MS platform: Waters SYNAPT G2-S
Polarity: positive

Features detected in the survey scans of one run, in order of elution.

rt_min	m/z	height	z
11.28	611.418	1.3e3	2
11.28	666.819	6.5e2	-
11.28	305.156	5.2e2	-
11.28	247.163	4.1e2	-
11.28	362.150	3.1e2	-
11.28	329.156	2.8e2	-
11.34	203.130	3.2e2	-
11.34	452.831	2.9e2	-
11.34	455.313	2.6e2	-
11.34	562.794	2.4e2	-
11.34	203.116	2.0e2	-
11.40	301.161	8.7e2	-
11.40	509.093	3.6e2	-
11.40	818.767	3.2e2	-
11.40	710.799	2.3e2	-
11.40	214.253	2.2e2	-
11.40	556.772	2.1e2	-
11.40	182.128	2.0e2	-
11.48	787.581	5.2e2	-
11.48	100.076	3.1e2	-
11.48	239.149	3.0e2	-
11.48	399.248	2.8e2	-
11.48	299.111	2.5e2	-
11.48	164.106	2.4e2	-
11.48	178.158	2.2e2	-
11.54	677.436	7.5e2	-
11.54	326.887	5.0e2	-
11.54	249.047	4.4e2	-
11.54	786.820	3.8e2	-
11.54	126.079	3.2e2	-
11.54	465.170	3.1e2	-
11.54	192.174	2.1e2	-
11.61	373.120	1.3e3	-
11.61	138.102	1.1e3	-
11.61	637.964	1.1e3	-
11.61	136.087	6.2e2	-
11.61	151.123	5.7e2	-
11.61	389.094	5.4e2	-
11.61	425.134	4.9e2	-
11.61	421.145	4.9e2	-
